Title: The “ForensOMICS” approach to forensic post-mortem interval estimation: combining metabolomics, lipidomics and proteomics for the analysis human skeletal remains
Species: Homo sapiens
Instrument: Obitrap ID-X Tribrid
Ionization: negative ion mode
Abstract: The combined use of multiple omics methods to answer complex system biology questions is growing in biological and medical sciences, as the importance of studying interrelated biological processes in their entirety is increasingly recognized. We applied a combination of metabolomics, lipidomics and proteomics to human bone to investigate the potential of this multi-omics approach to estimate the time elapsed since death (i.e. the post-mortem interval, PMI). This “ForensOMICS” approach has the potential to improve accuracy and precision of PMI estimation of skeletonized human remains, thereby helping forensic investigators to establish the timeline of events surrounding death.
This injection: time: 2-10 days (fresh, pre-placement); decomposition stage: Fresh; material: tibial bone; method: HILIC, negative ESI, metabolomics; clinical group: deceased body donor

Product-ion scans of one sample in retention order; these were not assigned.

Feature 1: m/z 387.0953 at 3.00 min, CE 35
ABUNDANT [>50%]: 341.1954	165.0402	149.0082	351.3361	104.9915	322.2320	184.2319. LESS ABUNDANT [10-50%]: 97.0989	293.3569	69.8869	360.7533	89.0335.

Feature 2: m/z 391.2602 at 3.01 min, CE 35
ABUNDANT [>50%]: 186.9284	254.9155. LESS ABUNDANT [10-50%]: 186.9379. LOW ABUNDANCE [<10%]: 322.9026	167.8799	112.9852	131.9010.

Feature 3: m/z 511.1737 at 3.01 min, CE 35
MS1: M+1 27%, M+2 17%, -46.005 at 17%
ABUNDANT [>50%]: 333.0716	465.1677. LESS ABUNDANT [10-50%]: 102.9562	315.0615	225.9987	238.9301. LOW ABUNDANCE [<10%]: 112.9849	420.4925	246.8069	377.1454	228.0142	379.7257	264.9154	225.1927.

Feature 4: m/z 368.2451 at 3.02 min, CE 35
ABUNDANT [>50%]: 324.0917	224.0759	296.0968. LESS ABUNDANT [10-50%]: 268.0657	199.0445	183.0495	156.9978	266.0141	181.0342	251.9979. LOW ABUNDANCE [<10%]: 226.0183	254.0501	182.0295	178.8890.

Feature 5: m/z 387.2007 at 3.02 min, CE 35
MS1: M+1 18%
ABUNDANT [>50%]: 341.1950	260.8720	357.7864	343.7224	306.9491	338.3091. LESS ABUNDANT [10-50%]: 218.7620	134.9901.

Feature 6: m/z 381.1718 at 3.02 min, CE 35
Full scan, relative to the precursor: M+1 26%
ABUNDANT [>50%]: 381.1719. LESS ABUNDANT [10-50%]: 116.9278	99.9251	244.8868	176.8992. LOW ABUNDANCE [<10%]: 84.9380	115.9199	331.0966	104.9577	100.9330.

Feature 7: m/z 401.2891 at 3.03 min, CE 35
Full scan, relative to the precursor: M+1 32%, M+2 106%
ABUNDANT [>50%]: 112.9850. LESS ABUNDANT [10-50%]: 104.9598	390.8965	344.9572	220.8863	129.0562	84.9141	127.8921	180.9727	336.9106	292.7564	270.9596	133.8739	272.1081.

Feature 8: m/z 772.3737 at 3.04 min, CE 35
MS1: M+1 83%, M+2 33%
ABUNDANT [>50%]: 158.9746	595.3840	727.4796	237.9444	677.9009. LESS ABUNDANT [10-50%]: 100.9332	559.7173	454.2399	115.9197	198.0550	240.1007	134.0826	165.9918	104.9192.

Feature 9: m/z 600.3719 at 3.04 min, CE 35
ABUNDANT [>50%]: 464.3128. LESS ABUNDANT [10-50%]: 532.2997	464.2749	554.3682. LOW ABUNDANCE [<10%]: 78.9586	578.0363	289.8486	144.0678	305.8756	268.9436.

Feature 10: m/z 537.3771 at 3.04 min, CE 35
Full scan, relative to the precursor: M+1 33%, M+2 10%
ABUNDANT [>50%]: 72.9926. LESS ABUNDANT [10-50%]: 537.3779	359.0980	112.9849	225.9975	161.0618	270.2926	377.9799	408.2794	158.9752	91.0800.

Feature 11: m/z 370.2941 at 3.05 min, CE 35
ABUNDANT [>50%]: 112.9851	68.9952	326.0891	226.0724. LESS ABUNDANT [10-50%]: 116.9280	299.8198	182.1840	69.9360	112.9300.

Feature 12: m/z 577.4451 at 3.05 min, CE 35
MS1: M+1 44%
ABUNDANT [>50%]: 577.4451. LESS ABUNDANT [10-50%]: 183.1380	449.0232	269.2472	393.2996	475.2046	397.7769	396.0827	101.8845	273.9961	144.0435	179.8343	167.7913.

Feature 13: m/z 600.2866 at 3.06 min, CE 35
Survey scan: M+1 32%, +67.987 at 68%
ABUNDANT [>50%]: 464.3128. LESS ABUNDANT [10-50%]: 532.2993	196.0371	464.2750. LOW ABUNDANCE [<10%]: 267.2682	554.3677	104.9034	140.0112	117.8953.

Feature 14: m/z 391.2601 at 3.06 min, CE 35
ABUNDANT [>50%]: 186.9284	254.9155. LESS ABUNDANT [10-50%]: 254.8550. LOW ABUNDANCE [<10%]: 69.0060	218.9680	78.8837	363.2534	306.0793	106.1115	95.9506.

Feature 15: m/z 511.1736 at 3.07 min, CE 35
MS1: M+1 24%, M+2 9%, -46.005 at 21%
ABUNDANT [>50%]: 333.0716	465.1684. LESS ABUNDANT [10-50%]: 315.0607	238.9303	102.9562	306.9182	228.0142	225.9990	465.3867	374.8463. LOW ABUNDANCE [<10%]: 215.9152	84.0064	112.9847	87.9192.

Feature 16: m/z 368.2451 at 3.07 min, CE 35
ABUNDANT [>50%]: 324.0916	296.0968	224.0759. LESS ABUNDANT [10-50%]: 199.0443	268.0660	266.0135	156.9977. LOW ABUNDANCE [<10%]: 183.0494	264.0352	181.0339	213.0233	119.1038	267.7929	97.0160.

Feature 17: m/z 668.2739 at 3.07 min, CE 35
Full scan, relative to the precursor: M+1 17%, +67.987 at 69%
ABUNDANT [>50%]: 464.3128. LESS ABUNDANT [10-50%]: 532.3007	196.0371	267.2679. LOW ABUNDANCE [<10%]: 481.3693	425.9976	460.3638	102.9489	153.9156	133.0083	293.7702	112.9300.

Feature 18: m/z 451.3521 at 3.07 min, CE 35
ABUNDANT [>50%]: 161.1644	80.0372	270.0547	100.9658.

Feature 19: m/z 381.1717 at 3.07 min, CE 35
ABUNDANT [>50%]: 381.1722	244.8870	176.8996	116.9277. LESS ABUNDANT [10-50%]: 352.0226	264.0503	294.2967	376.3928	100.0291	234.2362.

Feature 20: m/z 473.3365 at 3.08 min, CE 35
ABUNDANT [>50%]: 141.1026	427.3294	330.3086.

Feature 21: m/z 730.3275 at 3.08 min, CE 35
ABUNDANT [>50%]: 684.4356	552.3391	462.2875	594.3846. LESS ABUNDANT [10-50%]: 100.9337	158.9756	115.9207	275.2040	523.7578	166.1417.

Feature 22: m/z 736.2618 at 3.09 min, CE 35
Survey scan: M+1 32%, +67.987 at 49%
ABUNDANT [>50%]: 464.3120. LESS ABUNDANT [10-50%]: 532.2989	558.2730. LOW ABUNDANCE [<10%]: 107.0968	110.9014.

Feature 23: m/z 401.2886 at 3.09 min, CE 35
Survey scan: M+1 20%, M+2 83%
ABUNDANT [>50%]: 112.9850. LESS ABUNDANT [10-50%]: 258.7996	135.0546	217.8354	378.4594	325.2560	73.0314.

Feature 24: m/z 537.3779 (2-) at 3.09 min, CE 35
ABUNDANT [>50%]: 173.4018	537.3779. LESS ABUNDANT [10-50%]: 173.4114	359.0976	491.1932	466.5287. LOW ABUNDANCE [<10%]: 358.0930	225.9970	248.9578	735.5202	122.2742	158.9746	255.8948	468.6968.

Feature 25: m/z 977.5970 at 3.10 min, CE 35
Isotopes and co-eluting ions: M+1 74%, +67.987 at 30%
ABUNDANT [>50%]: 655.4187. LESS ABUNDANT [10-50%]: 277.1796	925.4844	769.3669	305.8583	408.0546	409.1081	171.1670	512.1879	241.7411	556.3108	201.8688	254.1863. LOW ABUNDANCE [<10%]: 111.8537.

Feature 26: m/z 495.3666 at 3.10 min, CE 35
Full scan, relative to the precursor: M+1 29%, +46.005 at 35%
ABUNDANT [>50%]: 495.3669. LESS ABUNDANT [10-50%]: 267.2684	182.8383	215.0118	185.1628	161.1706.

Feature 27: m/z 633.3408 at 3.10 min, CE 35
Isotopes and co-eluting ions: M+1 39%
ABUNDANT [>50%]: 173.4047	147.3103. LESS ABUNDANT [10-50%]: 147.3193	147.3004	147.3283	147.2919	147.3552	604.5526	177.5436	115.0861	118.3192	83.5583	112.4953	172.7544.

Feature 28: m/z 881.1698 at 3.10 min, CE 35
ABUNDANT [>50%]: 223.0271	373.0409	485.9166	648.2892	570.2143	404.1311	270.8847	379.2047	320.8447	188.7818	244.2421	165.0399	115.8873	115.0495.

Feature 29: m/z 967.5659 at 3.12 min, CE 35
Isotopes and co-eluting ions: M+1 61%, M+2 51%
ABUNDANT [>50%]: 655.4194. LESS ABUNDANT [10-50%]: 967.5641	838.2314	238.2213	787.1718	369.0852	652.3071	547.1354	221.8965	201.8754	121.1043.

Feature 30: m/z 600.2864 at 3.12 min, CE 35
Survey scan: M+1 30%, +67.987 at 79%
ABUNDANT [>50%]: 464.3126. LESS ABUNDANT [10-50%]: 532.3003	196.0372. LOW ABUNDANCE [<10%]: 554.3691	267.2690	464.2759	184.9166	313.8048	447.2784	309.6707	270.2384	423.9085.

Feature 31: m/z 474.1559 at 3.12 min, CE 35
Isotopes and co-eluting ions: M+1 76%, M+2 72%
ABUNDANT [>50%]: 474.1552. LESS ABUNDANT [10-50%]: 266.9669	345.1820	162.9438	185.1695	79.9904.

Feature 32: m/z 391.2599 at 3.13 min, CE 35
ABUNDANT [>50%]: 186.9284	254.9155	173.4082. LESS ABUNDANT [10-50%]: 173.3990. LOW ABUNDANCE [<10%]: 92.6825	147.8993	144.2246	110.3804	75.7054	104.7184.

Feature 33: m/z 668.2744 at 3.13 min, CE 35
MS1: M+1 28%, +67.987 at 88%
ABUNDANT [>50%]: 464.3126. LESS ABUNDANT [10-50%]: 532.3002	444.8878	314.3208	627.1055	97.8801	188.8494	326.8831	140.0108. LOW ABUNDANCE [<10%]: 154.9489	421.1703	379.0585	123.8789	91.0463.

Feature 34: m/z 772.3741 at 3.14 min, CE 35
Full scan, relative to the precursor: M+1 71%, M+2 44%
ABUNDANT [>50%]: 158.9742	594.3817	100.9329	462.2845	726.4769. LESS ABUNDANT [10-50%]: 262.7702	651.0257	737.6398	308.7129	115.9200	710.0687	279.9109	166.9584	104.9216.

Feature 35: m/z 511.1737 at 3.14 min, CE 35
ABUNDANT [>50%]: 333.0714	465.1679. LESS ABUNDANT [10-50%]: 102.9561	315.0607	238.9299	112.9849	104.9321	306.8611	238.8697	292.6905	370.9879	270.1417	386.3712. LOW ABUNDANCE [<10%]: 162.9662.

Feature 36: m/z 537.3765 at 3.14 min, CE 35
ABUNDANT [>50%]: 459.3252	112.9851	359.0959	358.0937. LESS ABUNDANT [10-50%]: 491.1940	491.3174	408.1762	194.0736	72.9926	205.0853	431.8343.

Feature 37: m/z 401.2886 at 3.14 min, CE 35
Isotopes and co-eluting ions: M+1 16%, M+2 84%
ABUNDANT [>50%]: 112.9850. LESS ABUNDANT [10-50%]: 175.1410	151.8999	305.0700.

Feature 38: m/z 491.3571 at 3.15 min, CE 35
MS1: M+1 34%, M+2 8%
ABUNDANT [>50%]: 158.9745	89.0239	100.9330	199.8185	193.0379.

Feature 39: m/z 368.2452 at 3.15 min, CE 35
ABUNDANT [>50%]: 324.0916	224.0759	296.0967. LESS ABUNDANT [10-50%]: 199.0444	156.9976	183.0496	268.0652	181.0337	251.9978. LOW ABUNDANCE [<10%]: 226.0182	63.0088	238.0923	190.9171	326.1617.

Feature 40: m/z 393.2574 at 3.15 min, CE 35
ABUNDANT [>50%]: 173.4038	147.3072. LESS ABUNDANT [10-50%]: 147.3177	147.3272	147.2989	147.2890	329.8777	100.8303	147.3357	266.9303	64.3707	102.1799.

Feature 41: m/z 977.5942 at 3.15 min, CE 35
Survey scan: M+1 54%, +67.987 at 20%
ABUNDANT [>50%]: 655.4189. LESS ABUNDANT [10-50%]: 277.1797	657.6254. LOW ABUNDANCE [<10%]: 232.2900	300.0908	130.0479	120.1096	114.0723	104.9189.

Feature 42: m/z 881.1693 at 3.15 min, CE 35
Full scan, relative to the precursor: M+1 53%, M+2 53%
ABUNDANT [>50%]: 223.0266	225.0059	299.0242	405.0007	227.0054	215.1587	221.9660	262.0859. LESS ABUNDANT [10-50%]: 196.1307	193.2054	156.8273	160.1809	104.8666	100.1294.

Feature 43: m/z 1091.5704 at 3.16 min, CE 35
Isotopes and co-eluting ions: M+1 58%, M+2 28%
ABUNDANT [>50%]: 643.2970	262.9170	643.2341	217.7953	312.2966	212.8455	115.9201	148.0571	150.8640	133.9386	152.9375	128.9162.

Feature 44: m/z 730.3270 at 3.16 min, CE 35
ABUNDANT [>50%]: 684.4361	552.3378	462.2888	158.9757. LESS ABUNDANT [10-50%]: 100.9336	594.3848	115.9205	682.9169	605.8228	224.9236	323.1896	257.2915	207.8632	148.0545.

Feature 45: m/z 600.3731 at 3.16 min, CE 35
ABUNDANT [>50%]: 464.3127. LESS ABUNDANT [10-50%]: 532.3000	480.2948	201.8167	465.5636	108.0935	396.9639	158.9709	140.0103.

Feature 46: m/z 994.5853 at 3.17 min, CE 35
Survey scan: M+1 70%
ABUNDANT [>50%]: 602.8010	875.8563	330.1579	513.6088	463.3891	448.6666	453.8451	190.2319	127.9264	104.9455	98.0631	121.1266. LESS ABUNDANT [10-50%]: 102.1415.

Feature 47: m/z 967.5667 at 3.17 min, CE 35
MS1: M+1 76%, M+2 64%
ABUNDANT [>50%]: 655.4184. LESS ABUNDANT [10-50%]: 865.5436	394.4384	845.3887	653.5596	469.0296	375.8063	123.9499	164.1847	137.0791	118.9900	107.9681	99.8795	111.8793.

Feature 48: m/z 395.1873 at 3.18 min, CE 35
ABUNDANT [>50%]: 395.1873. LESS ABUNDANT [10-50%]: 116.9277	174.8712	123.0839	215.8314.

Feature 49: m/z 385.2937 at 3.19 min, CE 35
ABUNDANT [>50%]: 112.9849. LESS ABUNDANT [10-50%]: 248.8986	180.9721	180.9114. LOW ABUNDANCE [<10%]: 72.9476	116.8482.

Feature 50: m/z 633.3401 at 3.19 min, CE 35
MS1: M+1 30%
ABUNDANT [>50%]: 91.0354	155.0434	491.3295	153.1746.

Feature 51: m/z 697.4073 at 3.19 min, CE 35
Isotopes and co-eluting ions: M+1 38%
ABUNDANT [>50%]: 643.2824	480.2931	177.1057	149.8895	111.1054	537.6802	205.9319	386.0076	116.1437	616.6691	189.2184	146.8173	177.0961	688.3417.

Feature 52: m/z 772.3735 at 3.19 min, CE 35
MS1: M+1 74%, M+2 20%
ABUNDANT [>50%]: 158.9744	100.9328	594.3804. LESS ABUNDANT [10-50%]: 115.9200	462.2831	726.4761	569.1830	390.6532	555.8902	235.8140	483.8025	116.1086	108.1231	113.8458.

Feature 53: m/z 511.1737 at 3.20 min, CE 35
ABUNDANT [>50%]: 333.0714	465.1674	102.9561. LESS ABUNDANT [10-50%]: 315.0611	238.9309	112.9850	306.9174	100.9324	200.7731	243.9086	452.8852	388.8414	351.1704	390.2528.

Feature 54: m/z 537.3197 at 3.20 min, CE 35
ABUNDANT [>50%]: 459.3250. LESS ABUNDANT [10-50%]: 112.9851	438.0091	406.4815	83.9304	211.9325	226.9993	132.0493	100.9456.

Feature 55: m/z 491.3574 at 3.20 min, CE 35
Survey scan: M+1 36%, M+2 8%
ABUNDANT [>50%]: 89.0240	158.9747. LESS ABUNDANT [10-50%]: 414.7644	351.9884	174.9362	133.0065	130.1399	142.9728	75.8888.

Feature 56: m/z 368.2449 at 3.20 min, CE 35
ABUNDANT [>50%]: 324.0916	296.0967	224.0759. LESS ABUNDANT [10-50%]: 199.0444	268.0651	183.0498	251.9988	181.0336	254.0494. LOW ABUNDANCE [<10%]: 268.0812	156.9978	165.9564	240.8274	282.0455.

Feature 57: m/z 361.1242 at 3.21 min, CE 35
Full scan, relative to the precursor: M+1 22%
ABUNDANT [>50%]: 61.9878. LOW ABUNDANCE [<10%]: 179.9769	89.0237	139.9143	354.3253	188.9846.

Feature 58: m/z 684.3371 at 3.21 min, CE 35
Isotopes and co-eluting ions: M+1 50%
ABUNDANT [>50%]: 112.9847	506.3213. LESS ABUNDANT [10-50%]: 160.0306	112.9661	287.1642	505.0645	125.9557	278.8436	355.2078.

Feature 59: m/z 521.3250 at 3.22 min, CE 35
ABUNDANT [>50%]: 477.3929	163.1120	112.9849. LESS ABUNDANT [10-50%]: 248.9593	460.2962	475.3193	180.9719	248.8989	316.9469	384.8731. LOW ABUNDANCE [<10%]: 503.9229	172.0493	225.2306	214.9115.

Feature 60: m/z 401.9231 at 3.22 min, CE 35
ABUNDANT [>50%]: 129.9749. LESS ABUNDANT [10-50%]: 386.2860	77.9927	212.2622	349.7470.

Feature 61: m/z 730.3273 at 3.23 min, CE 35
ABUNDANT [>50%]: 552.3387	462.2879	684.4370	594.3862	158.9756. LESS ABUNDANT [10-50%]: 100.9332	115.9208	576.9328	337.2197	201.0020	106.9345	303.1675	143.9441	320.9956.

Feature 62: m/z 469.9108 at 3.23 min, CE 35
ABUNDANT [>50%]: 129.9752. LESS ABUNDANT [10-50%]: 126.8595	129.1590	81.9087	297.0686	116.0983	115.0860.

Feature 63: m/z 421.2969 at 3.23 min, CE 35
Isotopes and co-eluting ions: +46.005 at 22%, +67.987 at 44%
ABUNDANT [>50%]: 89.0238	357.2816. LESS ABUNDANT [10-50%]: 148.9562	268.7800	376.2332	119.9599.

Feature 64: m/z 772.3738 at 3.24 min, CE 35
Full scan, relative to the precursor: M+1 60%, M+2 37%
ABUNDANT [>50%]: 158.9746	100.9329. LESS ABUNDANT [10-50%]: 462.2840	594.3814	726.4731	632.6852	378.7545	438.9952	115.9201	432.0493	328.7858	236.2189	153.9866	149.0854.

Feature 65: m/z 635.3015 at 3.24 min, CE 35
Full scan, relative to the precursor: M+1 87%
ABUNDANT [>50%]: 158.9746	100.9330. LESS ABUNDANT [10-50%]: 115.9201	539.3646	446.8763	175.0779	412.3949	355.0497	284.9552	617.1313	324.2594.

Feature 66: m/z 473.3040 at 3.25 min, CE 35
ABUNDANT [>50%]: 473.3046. LESS ABUNDANT [10-50%]: 146.9659	89.0850.

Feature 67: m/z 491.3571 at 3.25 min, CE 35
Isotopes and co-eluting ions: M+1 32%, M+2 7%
ABUNDANT [>50%]: 283.2627. LESS ABUNDANT [10-50%]: 112.9852	240.1825	76.1048.

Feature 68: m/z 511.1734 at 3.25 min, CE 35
ABUNDANT [>50%]: 333.0718	465.1686	102.9563. LESS ABUNDANT [10-50%]: 238.9304	315.0609	306.9171	112.9851	228.0151	374.1971	100.1219	504.4379	104.9872	225.9983	218.8625.

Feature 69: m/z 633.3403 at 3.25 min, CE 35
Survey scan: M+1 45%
ABUNDANT [>50%]: 409.8309	462.3686	582.6134	611.5316	444.7042	407.8953	393.4756	154.1103.

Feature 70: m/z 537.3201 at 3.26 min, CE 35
ABUNDANT [>50%]: 173.4046	459.3247. LESS ABUNDANT [10-50%]: 112.9849	97.3589	135.8339. LOW ABUNDANCE [<10%]: 109.4371.

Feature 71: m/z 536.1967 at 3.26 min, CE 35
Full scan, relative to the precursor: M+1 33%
ABUNDANT [>50%]: 490.1924	358.0952	225.9988. LESS ABUNDANT [10-50%]: 100.9329	165.8197	317.3199	355.9446	99.0385	486.7531	71.9615	152.1993.

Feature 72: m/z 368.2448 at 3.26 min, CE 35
ABUNDANT [>50%]: 324.0916	224.0757. LESS ABUNDANT [10-50%]: 296.0970	199.0446	268.0656	183.0496	329.3029	304.2188	298.1133. LOW ABUNDANCE [<10%]: 112.9467.

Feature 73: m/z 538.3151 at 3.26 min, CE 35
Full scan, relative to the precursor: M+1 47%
ABUNDANT [>50%]: 158.9747	100.9331	112.9849	129.9753	512.9102	252.9141. LESS ABUNDANT [10-50%]: 384.2943	484.9117	123.8655	76.9023	126.1647	110.1034.

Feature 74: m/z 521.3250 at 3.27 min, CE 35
ABUNDANT [>50%]: 477.3922	163.1120. LESS ABUNDANT [10-50%]: 460.2959	112.9851	475.3194	248.9594. LOW ABUNDANCE [<10%]: 267.2676	248.8985	316.9461	106.0419.

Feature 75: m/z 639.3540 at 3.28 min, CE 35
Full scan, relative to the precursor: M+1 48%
ABUNDANT [>50%]: 100.9329	158.9743. LESS ABUNDANT [10-50%]: 458.1932	345.2261	115.9205	348.2797	89.9205	196.7841.

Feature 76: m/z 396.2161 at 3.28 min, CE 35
ABUNDANT [>50%]: 396.2161. LESS ABUNDANT [10-50%]: 259.9696	191.9450. LOW ABUNDANCE [<10%]: 266.7347	330.1216	163.0935	241.1878	125.9710	330.7025	134.8556	116.9185.

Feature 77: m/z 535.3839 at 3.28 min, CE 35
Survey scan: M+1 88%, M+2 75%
ABUNDANT [>50%]: 89.0237	100.9329	367.1674	219.7658	352.7549	110.8410	383.8224. LESS ABUNDANT [10-50%]: 291.8916	376.6958.

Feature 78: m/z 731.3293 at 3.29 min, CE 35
ABUNDANT [>50%]: 685.4373	100.9335	463.2852	322.9037	104.9466	458.8792	595.3843. LESS ABUNDANT [10-50%]: 254.9161	158.9754	115.9207	656.5587	105.0192	276.1307	363.1714.

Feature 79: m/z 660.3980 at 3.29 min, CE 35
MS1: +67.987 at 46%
ABUNDANT [>50%]: 281.2467	615.4576	311.2217	457.7654	593.4751	104.9429	439.4174	483.3009	481.8600. LESS ABUNDANT [10-50%]: 517.8176	97.1147	94.9832	153.9542.

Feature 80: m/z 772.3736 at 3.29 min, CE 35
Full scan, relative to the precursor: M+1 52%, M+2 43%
ABUNDANT [>50%]: 158.9745	115.9199	594.3817	100.9329	462.2834. LESS ABUNDANT [10-50%]: 728.0894	200.9164	288.9952	172.7985	396.2355	279.7753	249.1050	225.2444	142.9085.

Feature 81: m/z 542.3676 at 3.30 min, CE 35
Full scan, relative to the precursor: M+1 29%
ABUNDANT [>50%]: 173.4081	147.3129. LESS ABUNDANT [10-50%]: 147.3037	147.2949	147.3225	147.3323	147.2854	177.1203	486.8196	185.3542	120.2484	147.2515	147.2581	138.5284.

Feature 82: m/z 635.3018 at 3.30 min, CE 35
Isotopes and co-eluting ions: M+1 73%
ABUNDANT [>50%]: 158.9747	100.9330. LESS ABUNDANT [10-50%]: 115.9201	294.1432	543.4180	205.2534	121.0317	216.2165	146.1154.

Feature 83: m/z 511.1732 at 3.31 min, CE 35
ABUNDANT [>50%]: 333.0716	465.1672	102.9562. LESS ABUNDANT [10-50%]: 238.9305	112.9850	315.0613	306.9172	198.8163	248.9584	362.8258	264.8089	75.9745	111.8889.

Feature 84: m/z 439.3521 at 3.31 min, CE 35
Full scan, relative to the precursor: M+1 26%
ABUNDANT [>50%]: 393.3474	387.4724	176.9842	104.9578	114.1457.

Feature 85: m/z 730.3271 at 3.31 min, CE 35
ABUNDANT [>50%]: 462.2881	552.3386	684.4349	594.3867	158.9756	100.9337. LESS ABUNDANT [10-50%]: 115.9206	283.2636	233.9339	407.8382	581.8355	598.4993	123.9011	357.9552.

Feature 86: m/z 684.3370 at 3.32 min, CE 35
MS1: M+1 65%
ABUNDANT [>50%]: 506.3199	112.9848	638.4130. LESS ABUNDANT [10-50%]: 104.8652	556.1252	668.1359	153.9963	255.1552	236.8817	195.8440	119.1183	256.7275	98.0066	94.9528.

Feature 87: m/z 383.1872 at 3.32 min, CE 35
ABUNDANT [>50%]: 383.1877. LESS ABUNDANT [10-50%]: 116.9278	99.9251. LOW ABUNDANCE [<10%]: 84.0085	100.9330	223.9004	116.1041	244.7665	246.8825	104.9057	374.7380	211.9884	115.9204	135.1732.

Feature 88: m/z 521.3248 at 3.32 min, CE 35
ABUNDANT [>50%]: 477.3928	163.1118. LESS ABUNDANT [10-50%]: 112.9848	460.2964	475.3197	248.9587	248.8986. LOW ABUNDANCE [<10%]: 316.9460	207.1012	180.9720	267.2675.

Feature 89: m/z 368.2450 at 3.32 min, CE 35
ABUNDANT [>50%]: 324.0916	224.0758	296.0966. LESS ABUNDANT [10-50%]: 199.0445	266.0137	156.9974	268.0663	183.0497. LOW ABUNDANCE [<10%]: 264.0353	251.9979.

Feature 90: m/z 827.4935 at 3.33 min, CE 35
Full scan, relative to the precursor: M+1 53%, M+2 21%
ABUNDANT [>50%]: 158.9744	100.9329	234.2061	351.2501. LESS ABUNDANT [10-50%]: 150.9893	419.0016	206.1111	104.9004	134.0663	115.9198	104.9997.

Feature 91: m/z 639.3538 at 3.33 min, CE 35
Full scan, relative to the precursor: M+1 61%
ABUNDANT [>50%]: 100.9330	158.9746. LESS ABUNDANT [10-50%]: 115.9200	473.8630	526.4147	113.9854	542.2134	216.9625	291.7879.
